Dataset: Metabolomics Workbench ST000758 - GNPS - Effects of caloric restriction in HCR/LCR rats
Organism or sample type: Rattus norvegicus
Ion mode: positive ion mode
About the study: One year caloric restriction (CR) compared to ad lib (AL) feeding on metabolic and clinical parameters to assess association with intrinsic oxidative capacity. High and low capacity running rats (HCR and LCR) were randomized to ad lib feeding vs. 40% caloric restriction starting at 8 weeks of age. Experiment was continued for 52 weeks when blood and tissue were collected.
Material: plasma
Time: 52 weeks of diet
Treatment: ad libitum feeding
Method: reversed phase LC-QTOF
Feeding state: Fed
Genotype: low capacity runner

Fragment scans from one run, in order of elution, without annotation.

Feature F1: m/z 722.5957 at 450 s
Large (> 15 %): 367.334; 369.350; 370.354; 575.501; 581.540
Small (≤ 15 %): 303.230; 335.222; 337.234; 371.357; 383.328; 384.335; 385.340; 451.343; 477.351; 547.474; 561.493; 580.535; 601.524; 687.552; 704.567; 705.581

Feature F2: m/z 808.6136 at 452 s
Large (> 15 %): 790.649; 808.612
Small (≤ 15 %): 88.114; 184.074; 262.253; 264.269; 369.352; 535.388; 551.498; 575.506; 577.518; 610.590; 625.511; 628.600; 646.609; 749.513; 773.588; 773.628; 791.576; 791.633

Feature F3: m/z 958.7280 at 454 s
Large (> 15 %): 369.349; 568.470; 958.725
Small (≤ 15 %): 165.092; 183.102; 391.282; 491.374; 549.483; 551.441; 573.480; 575.498; 577.515; 599.496; 641.442; 659.451; 667.450; 887.654; 905.682; 923.691; 940.663; 940.717; 941.693

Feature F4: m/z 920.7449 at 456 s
Large (> 15 %): 629.471; 885.704; 920.738
Small (≤ 15 %): 258.278; 279.229; 293.210; 313.271; 369.351; 493.381; 505.342; 507.368; 507.409; 529.398; 531.397; 573.481; 575.496; 577.502; 579.534; 589.480; 591.493; 592.491; 603.457; 605.473; 613.477; 631.483; 646.471; 647.483; 743.585; 761.594; 785.616; 785.646; 849.682; 860.588; 867.691; 902.647; 903.708

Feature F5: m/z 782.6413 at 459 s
Large (> 15 %): 184.072; 369.350; 397.382; 509.380; 577.518; 747.606; 782.630
Small (≤ 15 %): 135.119; 161.132; 171.101; 175.148; 227.126; 333.207; 351.216; 383.365; 397.221; 425.289; 437.319; 449.289; 465.322; 483.326; 483.363; 491.336; 491.369; 511.396; 575.502; 579.545; 641.588; 723.476; 729.551; 741.532; 764.601; 764.633; 765.551; 765.603; 765.655

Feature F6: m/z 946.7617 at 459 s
Large (> 15 %): 893.710; 911.726; 946.752
Small (≤ 15 %): 277.215; 369.351; 391.285; 531.402; 573.490; 575.498; 589.470; 599.505; 601.515; 603.523; 604.598; 613.472; 615.493; 617.511; 627.456; 628.461; 629.476; 631.488; 632.495; 633.498; 655.486; 769.584; 771.606; 787.598; 787.625; 795.647; 811.626; 829.636; 875.713; 928.683; 928.708; 929.693; 929.745

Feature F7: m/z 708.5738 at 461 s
Large (> 15 %): 411.308; 435.308; 575.497; 708.569
Small (≤ 15 %): 263.236; 369.348; 409.289; 437.324; 495.264; 549.484; 551.321; 607.395; 663.449; 691.540

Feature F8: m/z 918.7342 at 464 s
Large (> 15 %): 627.460; 865.687; 883.694; 918.725
Small (≤ 15 %): 291.193; 293.209; 549.486; 573.486; 575.498; 577.506; 587.449; 589.481; 591.493; 601.447; 603.451; 603.489; 605.473; 609.455; 629.476; 631.497; 645.471; 745.563; 745.608; 771.637; 777.594; 836.672; 901.554; 901.656; 901.693; 901.721

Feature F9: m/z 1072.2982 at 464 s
Large (> 15 %): 371.099; 664.457; 1072.303
Small (≤ 15 %): 221.079; 266.990; 281.048; 299.069; 341.018; 355.067; 359.024; 369.332; 369.351; 370.354; 383.356; 429.087; 445.121; 496.273; 503.103; 577.129; 607.405; 663.455; 665.440; 665.461; 682.506; 687.574; 813.700; 835.646; 920.733; 958.630; 1037.264; 1037.287; 1054.742; 1068.948

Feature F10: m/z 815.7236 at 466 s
Large (> 15 %): 184.073; 185.076
Small (≤ 15 %): 186.077; 797.673; 813.070

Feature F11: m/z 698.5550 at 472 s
Large (> 15 %): 367.334; 369.349; 663.560
Small (≤ 15 %): 295.230; 330.206; 425.321; 577.522; 579.523; 645.545; 681.559

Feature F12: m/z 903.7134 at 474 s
Large (> 15 %): 612.465; 868.703; 903.724
Small (≤ 15 %): 277.214; 573.487; 574.490; 589.478; 590.483; 611.466; 816.638; 850.695; 886.698

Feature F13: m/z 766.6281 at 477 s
Large (> 15 %): 369.350; 397.382; 766.630
Small (≤ 15 %): 161.132; 243.212; 264.267; 299.200; 317.208; 335.221; 383.365; 493.352; 577.517; 713.584; 717.535; 727.566; 731.591; 749.608

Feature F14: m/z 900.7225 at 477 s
Large (> 15 %): 865.682; 883.697; 900.714
Small (≤ 15 %): 184.072; 277.214; 549.482; 571.472; 573.491; 575.501; 577.508; 585.449; 587.460; 589.478; 609.448; 611.463; 613.482; 627.460; 741.556; 755.612; 813.676; 847.672; 872.739; 882.716

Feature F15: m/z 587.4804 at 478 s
Large (> 15 %): 313.273; 314.276; 552.503; 587.478
Small (≤ 15 %): 369.349; 551.504; 570.519

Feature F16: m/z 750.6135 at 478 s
Large (> 15 %): 369.350; 477.353; 750.611
Small (≤ 15 %): 147.116; 161.132; 351.213; 381.345; 383.365; 451.336; 453.354; 479.369; 491.369; 505.385; 549.482; 575.497; 603.538; 690.543; 715.555; 732.578; 733.528; 733.580

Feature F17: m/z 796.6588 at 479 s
Large (> 15 %): 369.349; 397.379; 439.344; 463.338; 523.396; 575.503; 577.518; 761.620; 778.640
Small (≤ 15 %): 59.063; 135.117; 184.072; 257.234; 313.274; 333.207; 367.333; 370.345; 437.317; 477.348; 495.367; 497.377; 497.393; 505.350; 551.496; 578.522; 605.555; 616.596; 655.610; 685.560; 701.532; 701.567; 703.590; 719.562; 778.590; 779.609; 794.043

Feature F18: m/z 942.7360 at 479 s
Large (> 15 %): 907.692; 925.705; 942.731
Small (≤ 15 %): 289.176; 337.271; 369.348; 503.376; 531.406; 549.481; 573.503; 575.494; 576.513; 577.510; 599.498; 601.516; 605.483; 615.495; 625.438; 627.457; 631.484; 633.458; 643.447; 645.470; 647.491; 651.452; 653.468; 669.470; 731.572; 741.577; 837.657; 847.674; 871.676; 889.678; 889.743; 924.686; 924.723

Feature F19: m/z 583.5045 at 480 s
Large (> 15 %): 369.351; 370.355; 583.499
Small (≤ 15 %): 147.119; 369.378; 523.447

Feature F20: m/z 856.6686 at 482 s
Large (> 15 %): 856.667
Small (≤ 15 %): 111.054; 184.073; 369.348; 369.377; 397.376; 521.249; 523.403; 539.436; 557.376; 559.400; 563.499; 565.390; 573.482; 575.496; 577.494; 577.516; 577.547; 578.510; 579.521; 583.396; 603.543; 629.555; 743.585; 752.554; 761.493; 773.503; 773.530; 796.530; 803.610; 821.619; 821.656; 823.674; 839.596; 839.644; 839.688

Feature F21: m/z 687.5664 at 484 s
Large (> 15 %): 369.350; 687.564
Small (≤ 15 %): 301.214; 319.225; 367.334; 370.355; 371.359; 669.557

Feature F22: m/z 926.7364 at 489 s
Large (> 15 %): 891.700; 909.710; 926.732
Small (≤ 15 %): 277.216; 369.352; 489.362; 491.372; 529.389; 531.405; 549.486; 573.487; 575.499; 577.518; 589.479; 597.487; 599.498; 609.448; 611.462; 613.479; 615.495; 627.458; 629.472; 635.464; 767.579; 769.594; 777.596; 791.611; 793.629; 809.627; 868.674; 873.693; 908.720

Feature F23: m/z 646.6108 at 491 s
Large (> 15 %): 262.252; 264.268; 628.597; 646.610
Small (≤ 15 %): 282.277; 610.589

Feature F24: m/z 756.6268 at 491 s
Large (> 15 %): 369.350; 577.516
Small (≤ 15 %): 370.354; 371.356; 423.312; 465.352; 696.570; 721.527

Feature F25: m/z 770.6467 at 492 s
Large (> 15 %): 369.349; 437.325; 577.516; 735.608
Small (≤ 15 %): 370.352; 371.355; 398.378; 411.307; 703.553

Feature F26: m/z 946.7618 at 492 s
Large (> 15 %): 911.727; 946.760
Small (≤ 15 %): 291.191; 313.269; 339.287; 369.353; 475.341; 491.371; 575.503; 576.499; 577.515; 578.523; 579.530; 601.512; 603.530; 605.472; 611.454; 619.536; 627.452; 629.476; 631.493; 633.495; 637.473; 645.466; 647.491; 655.487; 673.498; 773.626; 811.636; 839.674; 851.699; 865.717; 875.694; 893.713; 928.762; 929.733

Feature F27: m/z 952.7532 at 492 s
Large (> 15 %): 575.499; 899.706; 917.717; 952.741
Small (≤ 15 %): 307.203; 337.272; 477.349; 511.343; 513.361; 576.507; 577.510; 577.539; 591.501; 601.509; 613.478; 615.493; 623.501; 627.456; 635.461; 637.477; 639.499; 643.480; 661.480; 663.505; 767.640; 769.593; 793.596; 803.613; 807.635; 817.634; 819.659; 851.684; 934.711; 935.718; 935.771

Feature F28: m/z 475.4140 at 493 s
Large (> 15 %): 107.050; 149.059; 163.112; 167.069; 419.350; 475.408
Small (≤ 15 %): 121.070; 205.117; 363.175

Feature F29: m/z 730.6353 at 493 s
Large (> 15 %): 369.350; 595.508
Small (≤ 15 %): 161.133; 215.180; 243.213; 259.243; 361.243; 367.330; 370.352; 371.354; 397.385; 541.450; 563.477; 663.564; 677.589; 713.590

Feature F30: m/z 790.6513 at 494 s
Large (> 15 %): 491.369; 493.386; 601.512; 790.648
Small (≤ 15 %): 88.113; 184.072; 490.360; 517.385; 519.402; 575.500; 603.527; 755.616; 773.622

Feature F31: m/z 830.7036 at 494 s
Large (> 15 %): 184.073; 650.638; 668.653
Small (≤ 15 %): 185.080; 282.275; 369.349; 410.416; 531.402; 533.408; 603.527; 632.630; 795.656; 797.694; 812.657; 812.690; 813.620; 813.652; 815.673; 815.704; 822.676; 822.732

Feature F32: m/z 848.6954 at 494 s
Large (> 15 %): 521.451; 577.443; 603.459; 848.688
Small (≤ 15 %): 184.073; 237.154; 265.181; 293.210; 369.349; 531.404; 549.397; 549.419; 575.426; 575.492; 577.524; 603.537; 605.466; 605.507; 631.489; 668.653; 669.652; 743.585; 790.611; 790.640; 813.651; 831.611; 831.661; 831.690; 831.766

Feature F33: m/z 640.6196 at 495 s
Large (> 15 %): 605.535; 622.610; 640.616
Small (≤ 15 %): 264.263; 282.277; 300.289; 318.303; 340.360; 342.320; 604.596

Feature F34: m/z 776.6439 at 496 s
Large (> 15 %): 477.355; 503.369; 759.611; 776.640
Small (≤ 15 %): 184.073; 313.268; 339.290; 369.349; 505.389; 577.517; 603.532

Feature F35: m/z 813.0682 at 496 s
Large (> 15 %): 184.073; 264.269; 369.346; 614.631; 632.631; 794.685
Small (≤ 15 %): 125.003; 185.077; 397.379; 453.312; 453.354; 453.375; 479.361; 491.370; 493.396; 521.388; 563.488; 563.516; 605.536; 633.567; 650.655; 735.599; 777.655; 794.743; 813.073

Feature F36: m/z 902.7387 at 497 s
Large (> 15 %): 815.690; 867.702; 902.735
Small (≤ 15 %): 184.072; 277.215; 465.357; 487.337; 489.356; 491.376; 505.388; 529.382; 531.394; 573.483; 575.501; 585.445; 587.463; 589.480; 591.489; 595.464; 605.470; 611.461; 613.475; 615.494; 629.473; 631.486; 743.577; 745.592; 753.595; 767.611; 785.638; 849.695; 884.709; 885.709

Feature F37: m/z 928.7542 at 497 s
Large (> 15 %): 613.476; 769.593; 893.715; 928.750
Small (≤ 15 %): 277.217; 487.340; 489.353; 515.403; 575.499; 577.515; 595.473; 599.499; 601.510; 611.464; 615.493; 629.479; 697.570; 779.609; 793.629; 875.700; 911.726

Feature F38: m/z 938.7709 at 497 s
Large (> 15 %): 391.282; 419.348; 475.409; 548.497; 577.515; 903.698; 921.736
Small (≤ 15 %): 149.024; 167.033; 184.071; 261.148; 279.160; 369.350; 531.475; 549.471; 553.331; 573.485; 575.505; 579.526; 591.526; 599.494; 613.481; 615.459; 629.470; 641.443; 647.455; 665.500; 665.517; 880.655; 885.708; 903.657; 903.735; 920.687; 920.731; 921.661; 921.694

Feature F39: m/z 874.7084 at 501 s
Large (> 15 %): 547.467; 577.443; 603.457; 629.472; 874.703
Small (≤ 15 %): 293.210; 549.490; 575.420; 575.499; 601.443; 605.475; 631.484; 816.697; 839.669; 857.681

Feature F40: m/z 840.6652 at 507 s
Large (> 15 %): 575.497; 823.638; 840.668
Small (≤ 15 %): 184.073; 189.125; 213.128; 243.211; 351.185; 369.341; 369.358; 479.367; 481.348; 495.401; 541.370; 543.393; 549.492; 567.404; 569.418; 579.530; 605.529; 657.621; 660.675; 775.531; 778.072; 780.550; 781.540; 781.602; 781.631; 782.554; 805.607; 805.674; 822.704; 823.686; 829.705; 837.893; 837.987
